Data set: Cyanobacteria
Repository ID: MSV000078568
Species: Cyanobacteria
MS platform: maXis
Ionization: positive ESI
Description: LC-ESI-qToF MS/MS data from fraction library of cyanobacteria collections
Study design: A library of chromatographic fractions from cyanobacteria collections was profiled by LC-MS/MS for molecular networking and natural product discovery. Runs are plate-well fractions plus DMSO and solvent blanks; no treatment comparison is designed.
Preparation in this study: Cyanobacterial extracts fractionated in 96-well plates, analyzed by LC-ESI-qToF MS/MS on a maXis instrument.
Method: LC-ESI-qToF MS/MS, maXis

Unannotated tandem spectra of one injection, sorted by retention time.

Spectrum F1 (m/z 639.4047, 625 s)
158.9639=7.4
200.9480=7.6
228.1265=8.6
238.9443=6.9
242.9325=7.4
261.1320=7.8
283.2659=27.0
299.2000=8.3
303.8932=7.1
326.8813=8.5
333.9502=7.4
366.9248=7.6
367.4130=9.7
378.9025=7.6
396.1775=8.8
429.7888=9.5
569.3118=18.7
570.3193=9.7
571.3234=8.3
573.7674=7.4
636.9788=7.4
639.4089=100.0

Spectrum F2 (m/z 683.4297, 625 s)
129.9900=6.8
158.9623=15.0
199.0987=6.4
215.0830=6.4
216.9023=5.2
226.9504=4.8
252.8876=6.6
261.9528=7.1
283.2787=4.7
299.2722=4.9
340.3527=13.1
430.9119=6.8
447.0025=4.8
503.8871=4.9
553.3387=5.4
554.7347=4.8
613.2934=6.1
614.3536=6.6
615.3406=5.6
618.3799=5.3
681.4703=7.7
683.4312=100.0

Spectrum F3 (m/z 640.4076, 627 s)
127.0324=22.2
147.9941=30.7
158.9637=44.9
217.0023=26.1
226.9430=22.7
230.9160=28.4
232.9801=25.6
234.8826=24.4
283.2633=48.8
284.2749=22.7
284.8154=26.1
306.8918=27.8
308.8929=33.5
378.8040=27.8
432.9228=23.3
437.2110=27.3
494.5674=26.1
510.3193=22.7
568.8732=22.7
570.3267=23.3
573.3393=27.8
640.4133=100.0

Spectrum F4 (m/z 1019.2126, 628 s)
200.9453=17.7
226.9531=30.4
230.9309=19.2
243.9419=15.8
270.9746=17.3
352.8354=15.4
362.9179=24.6
430.9067=32.7
507.2259=15.0
537.6099=15.4
541.1088=16.5
576.9473=19.2
604.8458=18.1
608.7188=15.4
611.8506=15.8
685.4878=17.7
828.9574=20.8
838.8254=19.6
879.8845=17.7
903.4839=18.8
964.3091=25.8
1019.2128=100.0

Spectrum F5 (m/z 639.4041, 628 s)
137.0614=7.7
148.1126=9.9
158.9618=8.6
200.1055=9.2
200.9516=8.3
226.9460=11.0
255.2290=9.4
270.2576=7.7
283.2627=20.6
283.8722=7.7
284.2646=9.2
295.2099=8.5
304.2718=7.9
306.1355=7.7
428.1857=9.9
485.2853=7.7
581.4401=7.7
604.3270=10.1
636.4219=9.2
637.3109=7.9
637.3862=7.9
639.4065=100.0

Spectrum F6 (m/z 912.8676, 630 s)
158.9636=5.4
200.9593=5.0
226.9509=14.3
227.9522=8.2
249.1479=5.4
252.8655=6.2
288.9140=5.8
301.1793=6.2
306.8913=7.0
362.9101=5.1
366.9058=7.1
409.0037=5.4
427.3045=5.6
481.5785=6.4
494.5632=100.0
495.5670=45.8
496.5688=17.6
497.5557=5.0
499.4250=6.2
634.8859=6.9
840.8203=6.4
885.2584=6.8

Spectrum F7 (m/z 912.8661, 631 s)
149.0976=5.8
197.9686=9.1
226.9510=12.9
227.9554=6.2
265.9574=8.0
268.0046=6.1
270.3197=5.1
362.9196=5.5
368.1613=4.4
393.2359=5.6
430.9080=4.6
466.3362=4.6
494.5644=100.0
495.0760=4.7
495.5657=40.5
496.5676=11.5
497.5722=6.7
498.8844=4.5
540.8818=5.3
710.0910=4.6
823.3568=5.1
832.0084=6.1

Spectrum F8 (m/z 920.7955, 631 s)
158.9634=16.9
226.9507=61.9
242.9254=16.1
330.2943=13.5
362.9492=11.8
427.8562=13.0
429.9624=12.8
430.9262=19.9
441.2960=100.0
442.2960=42.5
456.8438=11.8
458.8708=11.5
494.5666=21.7
498.9095=12.0
563.2473=11.5
566.9044=12.0
635.9147=14.6
677.9655=16.4
693.0693=18.4
790.0023=11.8
834.5305=11.5
920.7947=15.9

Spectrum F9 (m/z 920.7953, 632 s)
158.9544=10.6
163.9972=12.5
209.0349=10.6
226.9524=34.2
310.9109=10.6
324.0453=11.6
336.9142=12.0
362.9206=20.2
441.2968=100.0
442.3039=47.9
443.2865=10.6
444.3142=14.2
479.2890=10.6
480.5447=11.6
539.8275=11.8
545.9719=10.8
577.5311=12.0
660.8427=11.1
714.8303=21.4
741.9168=10.8
789.9895=17.8
901.3741=13.3

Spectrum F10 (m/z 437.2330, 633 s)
125.0595=5.2
132.9868=5.4
140.1027=5.3
185.8883=5.3
216.9234=5.2
252.8757=7.0
264.2778=5.4
270.3169=4.7
301.0073=5.3
314.9745=5.1
315.1826=4.7
320.8604=7.6
321.8710=4.8
371.1707=12.3
391.2012=4.6
406.7297=7.8
410.1486=4.8
414.7118=4.8
434.2161=5.1
434.7679=5.4
435.3012=4.8
437.2349=100.0

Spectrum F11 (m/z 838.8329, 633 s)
158.9639=9.3
189.0903=9.7
216.9703=10.1
226.9527=100.0
265.9694=9.9
294.9437=11.2
297.9042=9.3
355.3151=9.1
362.9324=26.2
430.9151=23.6
497.7553=9.5
566.8898=23.8
568.8500=9.1
634.8751=18.0
664.1320=9.5
673.9283=8.9
702.8707=15.3
702.9369=12.0
770.8601=10.9
771.4945=15.1
772.5084=9.9
782.7648=10.1

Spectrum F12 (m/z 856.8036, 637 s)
171.0024=3.2
197.9744=3.0
226.9531=24.6
243.9451=2.8
256.2635=3.0
315.1664=2.9
320.8680=3.3
362.9325=5.9
400.7228=4.0
430.9156=5.0
438.5010=28.4
441.2476=3.0
441.2974=100.0
442.3005=30.1
443.3056=4.3
446.8726=3.6
560.3466=3.6
583.8760=2.8
614.8280=3.2
660.8323=3.2
852.7809=3.2
853.5914=4.0

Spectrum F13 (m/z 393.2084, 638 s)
107.9663=4.3
163.0988=5.8
187.0214=4.4
217.1109=5.0
226.9543=10.6
258.1149=5.8
296.0657=4.9
325.0565=5.5
328.9326=4.5
347.2578=4.3
391.1693=5.0
393.2108=100.0

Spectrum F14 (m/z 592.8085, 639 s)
97.1015=32.3
100.1154=26.2
165.1232=31.2
173.0771=37.2
184.8860=30.6
187.0595=24.6
194.8145=24.6
252.8768=100.0
253.8766=25.1
254.8701=25.7
268.3004=26.2
282.3254=25.7
307.1500=25.7
320.8675=26.2
325.0565=29.0
388.8537=39.9
459.7971=26.2
525.2872=38.3
526.2997=29.5
573.4019=26.8
589.4580=33.3
590.4276=89.6

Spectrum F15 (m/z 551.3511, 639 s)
112.0491=13.6
122.0992=8.0
157.0456=8.8
185.0777=9.0
186.0835=9.2
191.2116=9.2
221.1411=9.0
245.1216=8.8
278.2850=9.0
280.9826=8.8
281.9375=8.4
287.1512=12.4
359.9593=8.6
364.1401=8.8
371.0965=12.4
377.0049=8.8
415.1006=9.2
425.2424=12.0
460.6978=11.4
481.2628=26.3
503.2408=8.6
551.3502=100.0

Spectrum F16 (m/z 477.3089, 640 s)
107.9642=30.6
149.0200=29.1
158.9619=45.5
221.1352=30.6
228.2354=40.3
243.2928=33.6
256.2611=43.3
257.2712=28.4
270.2807=32.1
294.8956=32.1
298.9664=33.6
398.2487=29.9
412.2257=35.1
441.2612=35.1
445.2670=33.6
459.2717=38.8
474.3087=49.2
475.1022=38.1
475.1480=32.1
475.4417=34.3
475.7575=31.3
477.3119=100.0

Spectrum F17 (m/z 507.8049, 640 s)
135.0789=11.5
199.0934=11.5
232.1273=11.5
282.3138=14.6
301.9954=13.4
334.2345=11.5
362.9220=13.1
378.8970=12.5
393.2126=12.2
408.1957=11.5
438.2369=16.7
438.8856=11.5
440.1540=17.3
441.2944=100.0
442.2983=45.6
443.3086=13.7
464.5102=13.7
481.2692=11.9
504.8355=12.5
505.3279=12.8
505.4036=14.9
507.8075=55.0

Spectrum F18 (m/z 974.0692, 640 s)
158.9648=16.4
226.9528=31.3
227.9583=14.3
320.8574=7.5
360.8813=7.4
362.9250=18.0
430.9109=12.4
441.3048=8.7
475.7141=9.3
480.5206=13.8
494.5099=10.6
494.5649=100.0
495.5673=39.5
496.5742=9.8
497.5714=8.3
566.8937=11.9
605.9039=12.5
702.8676=22.2
770.8571=8.2
818.7440=7.7
838.8516=9.8
839.8489=8.5

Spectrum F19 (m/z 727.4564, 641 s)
97.1074=5.3
98.9756=5.9
158.9645=10.1
209.1155=5.0
226.9581=9.6
252.8762=11.3
270.9879=6.1
307.1534=5.0
320.8641=11.5
386.8374=4.9
441.3042=5.5
455.2632=5.0
456.8528=6.1
524.8300=5.2
613.3635=5.2
640.4706=7.4
657.3553=6.7
685.4413=6.3
686.4453=6.6
725.3890=9.2
725.5460=17.4
727.4587=100.0

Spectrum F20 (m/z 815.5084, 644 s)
158.9631=13.7
179.9581=9.6
181.0759=11.0
203.0640=8.2
226.9524=15.7
231.0942=8.8
265.9625=8.4
270.9865=8.8
292.2457=9.0
306.8933=8.4
315.1537=8.6
386.1992=9.6
402.2060=8.6
430.9118=15.5
469.9190=8.6
471.9316=8.6
473.9139=8.2
566.8713=8.2
591.4973=11.7
746.3953=8.2
813.5149=10.0
815.5115=100.0

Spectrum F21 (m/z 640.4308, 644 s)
160.9680=10.9
202.1207=10.3
205.0655=8.8
261.1290=8.8
333.9504=10.1
370.2646=10.1
404.0962=9.7
405.9106=9.9
409.1288=10.1
427.9015=10.1
439.1479=17.6
469.9296=10.3
555.3869=10.1
570.3282=14.9
573.3770=10.5
574.5451=9.9
605.5311=10.3
605.5899=9.0
606.8492=9.0
637.9641=11.3
638.4695=10.1
640.4304=100.0

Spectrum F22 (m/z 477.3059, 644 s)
116.1069=57.8
149.0247=58.9
177.1127=44.4
189.0243=56.7
228.2341=76.7
228.9541=43.3
243.9399=43.3
256.2595=87.8
270.9801=100.0
284.2914=44.4
293.0931=44.4
312.1261=43.3
312.3371=53.3
323.0963=63.3
333.2089=58.9
336.3661=44.4
344.2376=62.2
393.1996=43.3
396.9506=41.1
432.7443=41.1
475.3181=61.1
475.4861=47.8

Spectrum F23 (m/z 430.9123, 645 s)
75.9805=3.5
127.1477=6.3
134.8846=3.2
135.0002=3.4
135.9384=4.6
149.0248=6.6
158.9637=13.1
184.8869=5.4
226.9527=100.0
227.9545=8.0
227.9886=4.0
275.1647=4.0
283.1184=3.9
294.9451=9.9
303.0685=3.5
320.8646=4.5
375.1909=4.7
415.2540=8.7
416.2449=3.6
428.2364=3.3
429.1691=12.0
429.3151=17.1

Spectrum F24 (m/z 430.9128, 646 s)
90.9754=4.4
128.1497=3.8
149.0280=6.3
158.9634=17.0
159.9733=3.6
177.1178=4.0
226.9512=100.0
247.0604=3.6
265.9626=3.6
268.3014=4.1
270.8731=3.7
294.9354=4.4
306.8882=3.5
311.3032=3.6
316.8982=4.0
318.8688=3.5
365.1126=3.6
405.2815=3.6
428.2767=4.1
429.1763=4.2
429.2845=9.6
429.3142=16.9

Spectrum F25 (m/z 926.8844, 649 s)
124.1043=5.2
135.0004=5.7
197.9859=5.2
226.2583=7.1
226.9510=18.4
314.9637=5.9
320.2307=5.5
320.8601=8.7
352.9034=5.9
362.9261=8.1
430.9120=5.4
441.3244=5.4
493.5706=5.9
494.5656=100.0
495.5709=45.9
496.5763=9.5
511.5706=5.6
516.9052=5.5
823.6156=5.4
838.9250=5.4
864.7617=8.5
923.0014=8.5

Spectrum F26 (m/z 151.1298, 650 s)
73.0991=25.1
105.0538=20.1
118.9704=15.1
119.0768=25.5
120.0836=42.7
121.0868=32.2
126.9653=23.0
134.0921=17.2
135.0767=17.6
135.1035=100.0
136.1093=22.6
149.1222=14.6
151.1288=37.2

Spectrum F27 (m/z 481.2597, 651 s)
95.0863=8.4
111.0445=10.4
149.0202=13.8
199.0824=9.7
209.0552=11.4
209.8733=10.4
228.2369=8.6
231.0856=9.3
256.2627=9.7
257.3070=13.0
359.1295=11.2
395.1176=9.3
398.1459=8.6
413.2663=9.1
415.9409=9.9
416.9644=8.9
433.3250=9.1
441.2971=68.4
442.3036=28.7
459.3153=8.9
479.2765=9.3
481.2617=100.0

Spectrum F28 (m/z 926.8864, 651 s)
122.0949=4.3
158.9673=5.7
226.9508=19.0
294.9335=5.8
298.9736=4.6
386.8535=4.2
388.8564=4.8
430.9183=7.1
438.5003=5.7
456.3131=7.2
474.9553=4.6
494.5660=100.0
494.6878=7.8
495.1605=5.0
495.5703=46.9
496.5743=15.6
510.5609=4.3
592.8561=4.2
650.8434=5.2
657.1240=5.4
922.0266=9.8
922.9993=9.2

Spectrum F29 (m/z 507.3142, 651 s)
153.1322=35.3
158.9621=41.9
198.0895=33.1
202.0984=43.4
216.9234=34.6
226.2223=33.8
254.2847=36.0
266.1448=33.8
371.1698=41.2
372.9472=33.8
436.9785=36.8
437.2355=100.0
438.2470=44.1
441.2941=72.0
442.3096=41.2
442.8748=39.0
443.3118=35.3
463.2565=35.3
469.3118=33.8
475.8101=41.9
499.3774=36.0
504.5004=47.0

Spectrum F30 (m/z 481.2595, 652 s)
95.0881=5.1
124.0111=5.4
204.1747=5.9
226.9501=4.2
232.1274=5.0
257.2650=5.9
268.9638=4.3
342.7699=4.3
364.2276=5.3
373.2122=4.2
413.2450=5.1
433.3371=5.5
435.4651=4.8
439.2777=4.3
441.2960=39.6
442.3064=13.1
445.2458=5.4
464.5265=4.9
474.3045=4.8
478.7795=6.7
479.2508=9.0
481.2618=100.0

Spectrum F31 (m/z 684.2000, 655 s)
147.0672=68.7
158.9623=20.9
221.0851=35.2
225.0461=15.4
266.9971=23.4
269.0023=16.3
281.0512=16.7
282.0508=16.8
287.0023=14.1
295.1025=18.1
341.0185=33.9
355.0711=26.9
358.0634=14.6
359.0242=13.9
360.0327=13.5
400.9832=13.7
402.9763=14.5
429.0894=45.8
430.0969=15.9
431.0859=21.6
613.3391=14.1
684.2035=100.0

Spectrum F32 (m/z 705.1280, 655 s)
158.9649=23.1
226.9512=100.0
230.9397=8.8
271.0759=13.6
294.9378=13.8
362.9215=18.5
401.9306=10.4
416.9754=9.0
423.0037=8.1
430.9136=33.5
456.2990=8.1
498.8960=15.4
566.8840=14.5
634.8640=8.6
639.4196=8.8
672.4186=9.0
701.3964=8.8
702.3978=9.3
702.5383=11.1
703.4105=8.4
703.5309=10.0
705.1309=74.2

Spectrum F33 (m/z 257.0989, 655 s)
146.0608=5.9
243.0162=6.6
257.0995=100.0

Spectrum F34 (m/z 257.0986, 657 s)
90.9764=5.7
183.0578=7.9
190.9006=6.6
210.0084=6.2
217.8944=6.5
241.1585=6.8
255.1630=6.3
255.1940=5.7
257.0996=100.0

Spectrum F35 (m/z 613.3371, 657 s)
122.0995=10.8
127.1187=12.4
135.0094=10.2
221.0847=20.4
226.9537=11.2
252.8657=9.2
262.1656=9.0
283.3158=8.8
299.9926=10.6
306.8951=9.4
336.9286=8.6
343.2672=10.2
355.0670=10.4
356.0728=12.7
370.2513=9.0
371.1192=9.6
426.3139=9.0
429.0345=9.2
443.2280=8.8
479.2059=10.6
609.6914=9.4
613.3405=100.0

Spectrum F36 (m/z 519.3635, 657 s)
109.1045=25.3
142.0551=25.9
195.0671=22.4
226.9561=26.4
270.3161=100.0
271.1548=29.9
283.2656=23.6
298.3196=24.7
306.0972=25.3
372.3203=23.6
433.2166=25.3
455.3118=37.4
460.2149=25.3
474.8590=23.0
477.3267=67.2
485.2985=56.3
516.3138=27.0
516.5166=89.6
517.2435=23.6
517.3671=75.3
517.5085=36.2
519.3652=70.1

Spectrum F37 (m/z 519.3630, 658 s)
156.9834=31.5
177.0574=33.1
185.8882=33.8
226.9509=32.3
266.2713=33.8
268.3082=31.5
270.3033=58.4
271.3224=34.6
423.1480=30.8
437.2405=33.8
445.3723=31.5
455.3116=42.3
463.2991=31.5
465.4865=33.1
478.3181=34.6
482.3267=46.9
485.7947=33.8
489.9225=30.8
516.5128=63.1
517.3733=62.3
517.5192=43.8
519.3644=100.0

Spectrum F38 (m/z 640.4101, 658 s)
110.0588=16.5
144.1074=12.5
158.9645=14.4
171.0656=11.7
200.9484=13.8
226.9514=24.1
282.3188=11.1
283.3185=11.9
364.9231=13.8
430.9335=11.7
441.2950=11.7
444.8727=15.4
484.7819=14.9
553.2811=15.2
569.3121=39.3
582.5068=13.0
597.4587=12.7
598.3736=11.9
606.9041=23.0
637.3927=20.3
638.4213=24.4
640.4120=100.0

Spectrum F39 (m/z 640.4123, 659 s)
158.9595=38.3
184.8909=26.9
201.0387=16.0
226.9501=19.1
229.1532=18.0
243.1211=35.2
353.1910=17.6
375.2026=18.0
396.1743=17.6
439.0567=15.2
472.9142=18.0
553.2883=26.2
556.2134=18.7
570.3174=16.4
620.4077=17.2
626.3955=16.0
637.3002=16.8
637.3985=28.1
637.4854=20.7
638.2094=29.7
638.4274=29.3
640.4156=100.0

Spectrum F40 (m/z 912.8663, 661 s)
197.9771=8.8
218.1118=7.3
226.9502=23.9
269.0027=8.2
294.9296=6.8
301.8950=6.8
303.1847=7.6
362.9303=8.7
364.9454=7.1
401.9507=7.1
430.0864=7.3
442.8803=8.2
480.5464=10.4
494.5661=100.0
495.5713=34.7
496.5666=18.9
498.1526=7.9
502.3876=7.0
716.8107=8.7
909.3322=8.1
910.7578=9.1
910.8692=7.3

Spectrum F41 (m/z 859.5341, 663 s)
157.9947=13.6
158.9654=19.8
216.9347=9.3
226.9510=35.0
227.9494=10.9
265.9670=10.1
269.8651=9.3
271.1187=9.7
353.8131=10.3
362.9306=9.7
375.9543=9.1
388.8556=10.5
401.9395=8.9
427.2807=8.9
438.5100=11.7
439.5103=10.3
441.2996=12.8
571.3010=8.9
600.5314=9.1
647.6371=9.9
857.4730=12.3
859.5371=100.0

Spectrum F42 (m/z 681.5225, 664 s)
147.0654=46.2
158.9746=21.9
207.0346=66.9
221.0833=41.0
226.9515=31.1
239.0947=23.9
265.9694=23.5
281.0511=28.7
282.0514=24.7
299.0537=26.3
300.0654=22.7
341.0189=88.4
342.0184=25.5
355.0749=49.8
359.0312=37.1
362.9375=31.1
429.0919=82.9
430.0914=53.0
431.0877=24.3
613.3397=25.5
678.4748=25.9
681.5325=100.0

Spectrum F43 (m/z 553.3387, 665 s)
124.0866=3.5
158.9637=3.8
199.1006=3.7
199.2059=3.6
243.9392=3.8
265.9620=3.7
273.0660=3.7
350.9506=3.8
371.2349=3.6
441.2119=8.5
464.5209=3.7
481.2607=3.7
493.5593=4.7
497.2802=100.0
498.2809=38.3
499.2870=8.7
505.3012=3.6
550.6265=17.6
551.3544=46.0
551.4233=6.1
551.6328=8.4
551.8323=5.9

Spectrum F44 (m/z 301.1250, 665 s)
133.0832=5.1
184.8919=11.1
184.9208=5.6
243.0882=5.4
252.8860=6.4
253.8744=4.9
283.1831=5.1
299.1801=15.6
299.2268=10.7
301.1273=100.0

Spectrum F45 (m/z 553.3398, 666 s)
133.0807=5.4
158.9650=5.5
200.9481=5.0
254.2819=6.2
265.9657=5.6
298.3127=5.3
346.7903=5.3
385.1518=6.0
403.9962=5.5
420.7899=5.1
465.2433=5.7
497.2769=100.0
498.2784=24.5
499.2815=13.0
519.3296=5.3
538.3290=6.8
543.3751=5.7
550.6238=12.0
551.3525=51.8
551.5607=5.1
551.6326=6.5
551.8309=6.0

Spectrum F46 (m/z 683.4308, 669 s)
200.9538=6.6
207.0329=11.3
221.0862=8.9
223.0831=12.1
226.0453=7.8
226.9500=9.9
247.1040=7.5
265.9735=7.0
294.1029=6.4
322.2562=6.9
341.0246=17.8
342.0177=6.7
346.3419=6.7
355.0723=17.0
386.1249=6.7
419.0021=6.6
429.0825=13.2
430.0811=10.4
430.1234=7.9
651.4160=6.6
680.9981=6.7
683.4361=100.0

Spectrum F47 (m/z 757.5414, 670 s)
148.9567=8.3
226.9543=16.5
229.2071=7.9
243.0878=9.6
301.1622=8.3
426.9716=10.0
430.9138=8.6
472.7838=8.1
479.2363=8.3
488.7858=9.6
498.9096=10.7
556.8513=8.6
619.1880=9.4
624.9163=8.1
686.4279=8.3
747.2655=10.7
753.5079=11.7
753.5571=11.7
754.4828=11.5
754.5238=9.0
755.4600=30.1
757.5399=100.0

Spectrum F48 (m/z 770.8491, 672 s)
119.9992=18.7
158.9642=24.0
197.9744=18.7
221.1588=19.5
226.9519=100.0
227.9526=17.6
294.9420=29.6
362.9248=60.7
364.9456=21.0
428.9152=20.6
430.9109=41.9
431.9207=17.6
439.1399=17.6
464.9752=19.5
498.9104=41.6
566.8804=33.7
634.8763=37.8
702.8613=67.0
723.3748=22.1
767.5224=19.1
768.5617=27.7
770.8516=46.1

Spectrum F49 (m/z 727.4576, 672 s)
158.9647=8.7
191.1318=6.1
214.0833=4.8
226.9487=10.2
247.9089=5.1
252.8747=6.7
253.0874=7.0
297.1624=4.8
310.2795=6.6
321.8671=5.0
352.8131=5.4
399.2502=5.0
416.8461=4.8
420.8541=5.8
430.9108=7.7
498.9277=5.3
685.4422=6.0
686.4374=9.6
724.4858=4.9
724.5765=5.2
725.4086=6.0
727.4586=100.0

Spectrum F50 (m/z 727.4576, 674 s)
122.0927=6.5
184.8921=5.8
215.0922=6.0
226.9483=13.3
249.9093=6.0
252.8765=11.4
252.9705=6.8
259.9247=6.4
338.1430=7.9
420.8871=6.0
520.9354=5.8
524.8218=7.9
589.8648=5.8
657.3654=6.4
685.4455=14.1
686.4354=9.5
686.4948=6.0
687.4442=6.1
723.5429=5.8
725.4153=8.3
725.6823=6.2
727.4597=100.0

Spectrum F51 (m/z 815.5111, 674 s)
149.0177=9.9
158.9673=11.1
177.9855=8.9
200.9472=8.6
226.9516=35.6
252.8850=12.1
265.9629=26.5
270.9717=12.3
287.9479=9.3
320.8612=8.8
325.0649=9.5
336.9217=13.8
362.9211=12.1
391.8170=8.6
410.1767=9.9
430.9151=12.3
481.2429=10.3
501.3182=9.9
608.8826=13.8
678.4514=9.5
753.5309=9.3
815.5106=100.0

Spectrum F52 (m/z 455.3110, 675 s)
147.0659=7.3
184.8855=8.5
186.0890=8.5
249.9191=7.3
252.8726=13.9
289.0853=8.5
318.8998=12.3
320.8540=8.9
356.9225=7.5
384.7188=8.1
439.4697=7.7
449.0254=8.5
452.5182=75.8
453.2138=10.9
453.2544=7.1
453.3459=9.5
453.5256=32.5
453.7825=9.3
455.3120=100.0

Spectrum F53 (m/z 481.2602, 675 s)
132.9890=4.7
149.0249=4.3
179.1796=4.4
191.0961=6.0
199.0906=4.9
212.2383=4.7
226.9501=4.7
232.1274=6.0
247.9122=4.3
249.2144=5.4
279.9827=4.4
343.2233=4.5
369.1477=5.3
412.2147=5.2
438.4689=7.6
441.1318=4.6
441.2975=14.6
442.2886=10.1
446.2757=5.6
478.3790=4.8
479.5245=4.4
481.2619=100.0

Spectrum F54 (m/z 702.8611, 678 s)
129.9992=8.8
158.9655=25.6
197.9687=10.3
226.9509=100.0
276.1327=8.6
294.9466=9.7
315.1291=8.4
329.1597=8.4
329.2463=9.3
345.1688=9.3
362.9251=28.9
430.7470=9.9
430.9171=61.6
431.9264=14.0
447.0618=9.1
498.8987=13.8
533.2487=8.8
566.8913=14.9
634.8747=10.6
699.3862=12.9
699.4882=16.4
700.5612=12.1

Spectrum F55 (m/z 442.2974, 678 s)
155.0665=14.1
171.0029=13.0
226.9619=18.5
268.3046=17.0
270.2838=13.8
275.1117=14.5
295.1757=15.2
304.9666=15.2
315.1616=19.6
332.1671=14.8
354.2462=15.2
358.1828=13.0
374.1082=13.4
399.2499=14.5
410.2689=16.7
439.2404=22.8
439.3458=14.5
439.4066=16.7
439.5078=47.4
440.2396=25.0
440.7635=15.6
442.3001=100.0

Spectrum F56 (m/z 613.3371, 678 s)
221.0818=9.2
267.0056=8.8
282.3117=10.7
283.2589=9.2
286.0156=11.1
306.8951=11.1
314.9843=9.4
343.0312=9.2
355.0594=9.4
372.1743=11.3
373.2079=9.9
409.1642=10.1
437.2232=9.6
503.2444=10.1
610.3375=9.4
610.3882=15.5
610.4496=32.7
611.3275=14.1
611.3406=16.1
611.4250=9.4
611.6538=12.4
613.3401=100.0

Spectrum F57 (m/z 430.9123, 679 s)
149.0227=4.0
158.9651=31.1
159.9702=3.7
182.8940=3.6
184.8966=3.5
226.9529=100.0
227.9563=6.6
243.0853=3.6
265.1750=4.7
294.9374=9.9
298.9807=3.8
332.4037=4.7
349.7141=3.9
362.9267=3.4
363.1577=5.7
365.0946=3.4
371.2160=3.4
391.3641=3.6
415.2542=9.3
428.2483=5.6
429.1836=5.4
429.3157=14.9

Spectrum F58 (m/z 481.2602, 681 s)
209.0405=4.3
226.9503=4.7
242.2756=4.1
243.9426=4.1
245.1121=6.6
254.2824=8.1
256.2666=8.8
265.9690=4.0
289.1951=4.1
313.2030=4.3
326.0689=3.9
349.1999=5.7
397.1411=4.8
413.2551=5.9
415.2505=4.1
417.1344=4.7
439.8239=4.0
441.2964=15.6
442.3034=5.2
443.3370=5.3
447.4280=4.2
481.2614=100.0

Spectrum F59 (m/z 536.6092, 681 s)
129.9924=8.6
184.0744=7.5
200.9510=8.4
226.9535=14.3
256.2654=8.4
256.2985=8.0
266.9810=8.6
270.3109=7.5
272.1619=8.9
282.0577=7.3
282.3174=8.0
284.2905=15.0
284.3325=7.5
316.7954=8.2
336.9228=7.9
387.1856=7.9
409.1885=8.8
453.7905=7.9
507.3066=7.9
507.6070=7.7
520.5716=11.8
536.6105=100.0

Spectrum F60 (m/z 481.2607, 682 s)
184.8853=4.6
199.0848=6.4
226.9543=6.3
237.1941=4.8
257.9484=4.6
294.1849=7.2
298.2096=4.7
311.2091=6.4
400.2009=6.8
415.2383=5.1
441.2960=21.2
442.2929=11.8
466.3794=8.0
476.7648=5.0
478.2967=6.4
478.4990=3.9
479.2351=7.1
479.3540=4.7
481.2626=100.0

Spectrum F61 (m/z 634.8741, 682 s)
129.9902=9.2
133.0853=11.2
156.0768=11.2
158.9636=44.8
159.9644=10.1
162.0227=11.0
197.9743=11.2
226.9524=52.7
227.9584=11.6
265.9637=14.1
296.1373=9.4
303.0857=12.5
309.2896=10.1
352.8167=12.7
362.9257=100.0
430.9164=48.6
431.1519=9.4
494.5626=10.3
498.9026=32.7
527.2085=9.9
569.3183=30.3
633.1157=9.7

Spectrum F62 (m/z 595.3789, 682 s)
155.0714=7.7
158.9618=7.7
189.0627=8.5
199.7847=9.9
215.0044=7.2
226.9520=22.6
228.1388=7.4
259.3055=9.1
270.9713=8.0
362.9193=22.0
388.8557=9.1
465.5287=7.7
509.2713=11.5
525.2816=14.5
536.5813=8.3
553.4528=9.9
591.3940=7.3
592.4238=11.5
593.2282=7.7
593.3771=9.8
593.5125=14.9
595.3794=100.0

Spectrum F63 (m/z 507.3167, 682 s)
127.0413=28.7
158.9643=28.1
235.1662=28.7
258.2777=28.7
273.1379=28.7
286.3051=28.1
333.9578=40.1
390.8716=28.1
392.9046=33.5
433.2414=40.7
437.2288=86.8
438.2371=76.1
440.9474=29.4
441.3046=100.0
443.2951=28.1
451.7831=48.5
459.2207=38.3
469.3289=34.1
475.7789=28.7
504.2853=32.9
504.5146=41.9
505.3163=39.5
